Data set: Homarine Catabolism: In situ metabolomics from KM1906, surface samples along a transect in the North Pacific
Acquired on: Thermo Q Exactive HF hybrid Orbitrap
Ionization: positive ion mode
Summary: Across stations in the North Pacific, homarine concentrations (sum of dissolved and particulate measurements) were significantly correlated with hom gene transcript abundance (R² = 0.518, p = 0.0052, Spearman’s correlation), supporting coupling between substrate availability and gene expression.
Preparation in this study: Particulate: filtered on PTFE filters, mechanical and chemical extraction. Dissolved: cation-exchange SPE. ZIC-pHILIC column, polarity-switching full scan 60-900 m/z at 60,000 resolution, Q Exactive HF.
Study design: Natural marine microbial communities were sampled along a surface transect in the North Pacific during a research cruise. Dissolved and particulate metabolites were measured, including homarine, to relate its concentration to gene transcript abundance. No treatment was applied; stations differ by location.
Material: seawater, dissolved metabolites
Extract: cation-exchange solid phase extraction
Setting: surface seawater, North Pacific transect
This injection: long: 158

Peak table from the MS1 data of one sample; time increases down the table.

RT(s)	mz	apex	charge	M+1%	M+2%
950	227.244	1.4e4	-	-	-
951	500.890	4.5e4	-	-	-
951	139.112	1.7e4	-	-	-
951	128.093	1.6e4	-	-	-
951	390.964	4.5e4	-	-	-
951	97.065	1.9e4	-	-	-
951	426.884	1.8e4	-	-	-
953	99.067	1.5e4	-	-	-
955	573.912	2.2e4	-	-	-
955	674.856	1.9e4	-	-	-
955	216.160	1.9e4	-	-	-
955	503.865	1.7e4	-	-	-
955	354.051	1.7e4	-	-	-
955	501.889	1.6e4	-	-	-
956	444.895	2.8e4	-	-	-
956	596.878	2.6e4	1	37	-
956	266.915	2.1e4	-	-	-
957	591.923	1.8e4	-	-	-
959	324.907	1.5e4	-	-	-
959	288.940	1.5e4	-	-	-
960	183.102	1.5e4	-	-	-
961	517.905	2.0e4	-	-	-
962	626.846	1.9e4	-	-	-
962	599.853	1.6e4	-	-	-
963	77.039	2.7e4	-	-	-
963	133.097	2.6e4	-	-	-
965	169.086	1.6e4	-	-	-
967	227.240	1.5e4	-	-	-
968	107.061	4.1e4	-	-	-
968	108.056	1.5e4	-	-	-
969	97.040	6.8e4	-	-	-
969	96.045	6.7e4	-	-	-
969	120.056	6.6e4	-	-	-
969	96.056	6.0e4	-	-	-
969	85.051	5.8e4	-	-	-
969	69.045	4.4e4	-	-	-
969	123.056	4.2e4	-	-	-
969	97.051	2.7e4	-	-	-
969	86.097	2.1e4	-	-	-
969	135.067	2.0e4	-	-	-
969	240.069	1.6e4	-	-	-
970	124.051	2.5e4	-	-	-
970	124.041	2.3e4	-	-	-
970	512.949	1.4e4	-	-	-
971	84.045	1.5e4	-	-	-
972	70.041	2.3e4	-	-	-
972	651.890	1.6e4	-	-	-
972	417.957	1.5e4	-	-	-
973	577.871	2.1e4	-	-	-
973	127.062	1.9e4	-	-	-
973	127.087	1.9e4	-	-	-
973	288.290	1.8e4	-	-	-
973	143.107	1.5e4	-	-	-
973	249.185	1.5e4	-	-	-
973	122.060	1.4e4	-	-	-
974	130.061	1.7e4	-	-	-
974	195.122	1.7e4	-	-	-
974	108.081	1.7e4	-	-	-
974	494.939	1.6e4	-	-	-
975	447.347	1.8e4	-	-	-
975	99.067	1.7e4	-	-	-
975	202.180	1.5e4	-	-	-
975	335.978	1.5e4	-	-	-
975	228.105	1.4e4	-	-	-
976	373.950	2.4e4	-	-	-
976	547.916	1.6e4	-	-	-
976	128.082	1.5e4	-	-	-
976	436.342	1.5e4	-	-	-
977	189.114	1.6e4	-	-	-
978	244.933	4.7e4	-	-	-
979	112.095	1.6e4	-	-	-
979	243.937	1.6e4	-	-	-
980	392.960	3.8e4	-	-	-
981	198.185	2.2e4	-	-	-
981	213.278	1.5e4	-	-	-
981	358.201	1.5e4	-	-	-
981	227.240	1.5e4	-	-	-
982	116.071	4.3e4	-	-	-
982	473.898	2.8e4	-	-	-
982	184.889	2.1e4	-	-	-
982	451.928	1.4e4	-	-	-
982	140.107	1.4e4	-	-	-
983	397.916	4.7e4	-	-	-
983	209.154	1.6e4	-	-	-
984	656.845	2.3e4	-	-	-
984	366.918	1.8e4	-	-	-
984	212.212	1.5e4	-	-	-
985	261.144	2.0e4	-	-	-
985	261.121	1.6e4	-	-	-
985	503.865	1.5e4	-	-	-
986	77.039	3.8e4	-	-	-
987	443.899	1.7e4	-	-	-
987	171.102	1.5e4	-	-	-
988	395.920	5.5e4	-	-	-
988	582.839	2.7e4	-	-	-
988	178.123	1.7e4	-	-	-
988	521.876	1.6e4	-	-	-
988	460.855	1.4e4	-	-	-
989	522.873	3.4e4	-	-	-
989	600.850	2.9e4	-	-	-
989	239.128	1.9e4	-	-	-
989	110.060	1.9e4	-	-	-
989	60.058	1.7e4	-	-	-
989	169.086	1.5e4	-	-	-
989	172.097	1.5e4	-	-	-
989	471.936	1.5e4	-	-	-
989	674.856	1.5e4	-	-	-
990	457.880	3.4e4	-	-	-
990	288.290	1.7e4	-	-	-
990	595.882	1.5e4	-	-	-
990	383.877	1.5e4	-	-	-
991	313.984	4.8e4	-	-	-
991	321.914	2.9e4	-	-	-
991	580.862	1.5e4	-	-	-
992	77.039	3.7e4	-	-	-
992	314.147	1.6e4	-	-	-
992	441.904	1.4e4	-	-	-
994	162.907	2.6e4	-	-	-
994	106.972	1.7e4	-	-	-
995	382.877	6.1e4	-	-	-
997	173.081	1.5e4	-	-	-
997	477.869	1.5e4	-	-	-
997	526.844	1.5e4	-	-	-
997	183.102	1.4e4	-	-	-
998	84.064	7.9e4	-	-	-
999	447.347	2.1e4	-	-	-
1000	277.098	1.7e4	-	-	-
1000	71.050	1.6e4	-	-	-
1001	125.096	1.6e4	-	-	-
1003	334.090	2.0e4	-	-	-
1003	75.094	1.5e4	-	-	-
1004	124.041	2.6e4	-	-	-
1004	660.816	1.8e4	-	-	-
1005	143.011	1.4e4	-	-	-
1007	482.837	2.1e4	-	-	-
1007	109.076	1.4e4	-	-	-
1008	107.061	1.7e4	-	-	-
1008	228.105	1.5e4	-	-	-
1009	494.939	1.5e4	-	-	-
1010	60.058	2.2e4	-	-	-
1011	113.060	1.5e4	-	-	-
1012	136.950	3.4e4	-	-	-
1012	124.041	2.3e4	-	-	-
1012	521.876	1.5e4	-	-	-
1013	399.347	1.6e4	-	-	-
1013	188.128	1.7e4	-	-	-
1014	421.874	1.9e4	-	-	-
1014	484.871	1.5e4	-	-	-
1014	383.877	1.5e4	-	-	-
1017	170.154	1.8e4	-	-	-
1017	183.102	1.5e4	-	-	-
1019	604.821	1.6e4	-	-	-
1019	60.058	1.6e4	-	-	-
1021	230.175	1.6e4	-	-	-
1021	581.842	1.5e4	-	-	-
1022	399.891	6.0e4	-	-	-
1022	475.894	2.8e4	-	-	-
1022	100.040	1.8e4	-	-	-
1022	148.112	1.7e4	-	-	-
1023	304.248	1.8e4	-	-	-
1023	364.867	1.7e4	-	-	-
1024	443.899	1.9e4	-	-	-
1024	139.112	1.7e4	-	-	-
1025	211.062	1.4e4	-	-	-
1025	111.081	1.4e4	-	-	-
1026	101.035	1.5e4	-	-	-
1027	89.060	1.6e4	-	-	-
1027	109.076	1.5e4	-	-	-
1028	416.862	1.7e4	-	-	-
1029	268.893	2.5e4	-	-	-
1029	479.863	2.3e4	-	-	-
1029	151.097	1.5e4	-	-	-
1030	401.887	5.3e4	-	-	-
1030	220.925	3.0e4	-	-	-
1030	143.107	1.6e4	-	-	-
1030	198.001	1.6e4	-	-	-
1031	124.041	2.1e4	-	-	-
1031	599.853	1.6e4	-	-	-
1033	129.957	1.5e4	-	-	-
1034	384.403	1.8e4	-	-	-
1034	97.065	1.8e4	-	-	-
1037	404.859	1.9e4	-	-	-
1038	140.959	3.3e4	-	-	-
1038	250.051	2.3e4	-	-	-
1039	660.817	1.5e4	-	-	-
1041	335.978	1.7e4	-	-	-
1041	577.871	1.4e4	-	-	-
1044	168.946	6.5e4	-	-	-
1044	476.891	1.6e4	-	-	-
1044	315.921	1.5e4	-	-	-
1044	506.853	1.5e4	-	-	-
1044	159.157	1.4e4	-	-	-
1046	275.928	1.7e4	-	-	-
1046	261.121	1.5e4	-	-	-
1048	601.849	1.5e4	-	-	-
1048	139.075	1.5e4	-	-	-
1050	142.948	4.6e4	-	-	-
1050	186.953	2.1e4	-	-	-
1050	143.011	1.5e4	-	-	-
1051	234.918	5.2e4	-	-	-
